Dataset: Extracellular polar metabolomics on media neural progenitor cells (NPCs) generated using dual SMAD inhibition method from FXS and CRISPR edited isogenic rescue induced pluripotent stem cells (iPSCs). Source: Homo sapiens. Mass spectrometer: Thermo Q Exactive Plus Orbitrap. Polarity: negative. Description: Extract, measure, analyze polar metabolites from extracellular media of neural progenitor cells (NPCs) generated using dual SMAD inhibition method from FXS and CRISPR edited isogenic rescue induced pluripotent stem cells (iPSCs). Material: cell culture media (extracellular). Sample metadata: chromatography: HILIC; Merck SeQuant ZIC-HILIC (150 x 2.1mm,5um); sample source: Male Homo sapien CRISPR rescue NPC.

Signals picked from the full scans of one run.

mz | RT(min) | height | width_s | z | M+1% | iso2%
72.008 | 2.75 | 7.6e4 | 10 | - | - | -
175.025 | 2.75 | 7.2e4 | 6 | - | - | -
216.052 | 2.75 | 6.6e4 | 22 | - | - | -
233.924 | 2.77 | 1.6e5 | 30 | - | - | -
90.970 | 2.77 | 9.0e4 | 22 | - | - | -
143.070 | 2.77 | 8.8e4 | 23 | - | - | -
136.990 | 2.80 | 9.0e4 | 37 | - | - | -
185.154 | 2.80 | 5.9e4 | 6 | - | - | -
146.046 | 2.82 | 8.9e4 | 10 | - | - | -
174.961 | 2.82 | 7.9e4 | 27 | - | - | -
94.982 | 2.82 | 7.0e4 | 7 | - | - | -
84.044 | 2.82 | 6.2e4 | 19 | - | - | -
164.034 | 2.82 | 6.2e4 | 27 | - | - | -
310.902 | 2.85 | 2.2e5 | 29 | - | - | -
288.909 | 2.85 | 7.0e4 | 30 | - | - | -
192.911 | 2.85 | 6.0e4 | 6 | - | - | -
209.045 | 2.85 | 5.9e4 | 14 | - | - | -
134.972 | 2.87 | 7.6e4 | 36 | - | - | -
152.038 | 2.87 | 6.8e4 | 13 | - | - | -
220.101 | 2.87 | 6.6e4 | 10 | - | - | -
122.043 | 2.87 | 5.8e4 | 10 | - | - | -
99.044 | 2.89 | 9.5e4 | 16 | - | - | -
105.018 | 2.89 | 9.1e4 | 22 | - | - | -
166.050 | 2.89 | 7.1e4 | 19 | - | - | -
154.050 | 2.89 | 6.4e4 | 24 | - | - | -
167.045 | 2.89 | 5.8e4 | 9 | - | - | -
164.065 | 2.89 | 5.6e4 | 6 | - | - | -
98.948 | 2.92 | 4.0e5 | 9 | - | - | -
100.945 | 2.92 | 1.1e5 | 9 | - | - | -
172.070 | 2.92 | 8.9e4 | 10 | - | - | -
158.054 | 2.92 | 7.8e4 | 7 | - | - | -
204.052 | 2.92 | 6.0e4 | 9 | - | - | -
187.098 | 2.92 | 5.9e4 | 19 | - | - | -
187.081 | 2.92 | 5.9e4 | 7 | - | - | -
93.033 | 2.94 | 6.1e5 | 42 | - | - | -
286.912 | 2.94 | 1.4e5 | 30 | - | - | -
115.029 | 2.94 | 1.1e5 | 6 | - | - | -
293.891 | 2.94 | 8.9e4 | 26 | - | - | -
154.061 | 2.94 | 8.2e4 | 17 | - | - | -
132.048 | 2.94 | 8.0e4 | 12 | - | - | -
215.057 | 2.94 | 7.8e4 | 22 | - | - | -
197.083 | 2.94 | 7.3e4 | 13 | - | - | -
92.032 | 2.94 | 7.1e4 | 9 | - | - | -
180.077 | 2.94 | 7.0e4 | 7 | - | - | -
119.043 | 2.94 | 6.8e4 | 10 | - | - | -
187.073 | 2.94 | 6.4e4 | 6 | - | - | -
179.045 | 2.94 | 6.3e4 | 6 | - | - | -
219.088 | 2.94 | 6.1e4 | 7 | - | - | -
234.921 | 2.95 | 1.0e5 | 36 | - | - | -
292.892 | 2.97 | 3.2e5 | 30 | - | - | -
157.013 | 2.97 | 8.2e4 | 7 | - | - | -
336.899 | 2.97 | 7.2e4 | 139 | - | - | -
116.958 | 2.97 | 5.6e4 | 7 | - | - | -
79.956 | 3.01 | 2.9e5 | 9 | - | - | -
195.905 | 3.01 | 1.3e5 | 99 | - | - | -
170.081 | 3.01 | 6.5e4 | 19 | - | - | -
101.060 | 3.04 | 3.8e5 | 73 | - | - | -
84.019 | 3.04 | 1.3e5 | 7 | - | - | -
138.055 | 3.04 | 6.4e4 | 10 | - | - | -
164.057 | 3.04 | 6.4e4 | 7 | - | - | -
164.899 | 3.06 | 1.1e5 | 10 | - | - | -
79.029 | 3.06 | 9.5e4 | 7 | - | - | -
212.057 | 3.06 | 7.5e4 | 6 | - | - | -
93.044 | 3.06 | 6.9e4 | 7 | - | - | -
155.045 | 3.06 | 6.3e4 | 10 | - | - | -
121.028 | 3.09 | 3.1e5 | 26 | - | - | -
162.902 | 3.09 | 1.8e5 | 9 | - | - | -
308.977 | 3.09 | 8.3e4 | 13 | - | - | -
140.071 | 3.11 | 7.1e4 | 26 | - | - | -
386.955 | 3.11 | 1.3e5 | 15 | 1 | 16 | -
76.003 | 3.13 | 3.4e5 | 10 | - | - | -
94.003 | 3.13 | 2.7e5 | 9 | - | - | -
137.007 | 3.13 | 1.9e5 | 13 | - | - | -
117.045 | 3.13 | 1.3e5 | 13 | - | - | -
149.054 | 3.13 | 9.7e4 | 9 | - | - | -
147.055 | 3.13 | 9.1e4 | 14 | - | - | -
177.018 | 3.13 | 7.0e4 | 6 | - | - | -
220.083 | 3.13 | 6.0e4 | 10 | - | - | -
511.050 | 3.14 | 6.4e4 | 10 | 1 | 27 | -
729.088 | 3.16 | 3.2e5 | 11 | 1 | 41 | -
415.023 | 3.16 | 8.3e4 | 18 | 1 | 24 | -
391.005 | 3.16 | 7.7e4 | 20 | - | - | -
527.014 | 3.16 | 6.8e4 | 17 | - | - | -
136.014 | 3.18 | 2.1e5 | 23 | - | - | -
174.022 | 3.18 | 2.0e5 | 93 | - | - | -
367.028 | 3.18 | 1.4e5 | 11 | 1 | 23 | -
128.885 | 3.18 | 7.7e4 | 10 | - | - | -
72.942 | 3.18 | 6.7e4 | 10 | - | - | -
369.043 | 3.18 | 6.2e4 | 16 | - | - | -
353.078 | 3.19 | 6.6e4 | 16 | - | - | -
120.995 | 3.21 | 6.3e5 | 108 | - | - | -
375.031 | 3.21 | 4.1e5 | 19 | 1 | 20 | -
241.083 | 3.21 | 2.3e5 | 26 | 1 | 20 | -
128.927 | 3.21 | 2.3e5 | 11 | - | - | -
97.003 | 3.21 | 1.6e5 | 14 | - | - | -
144.066 | 3.21 | 1.1e5 | 177 | - | - | -
95.060 | 3.21 | 8.9e4 | 6 | - | - | -
165.018 | 3.21 | 8.5e4 | 11 | - | - | -
154.983 | 3.21 | 7.8e4 | 37 | - | - | -
99.924 | 3.21 | 6.6e4 | 6 | - | - | -
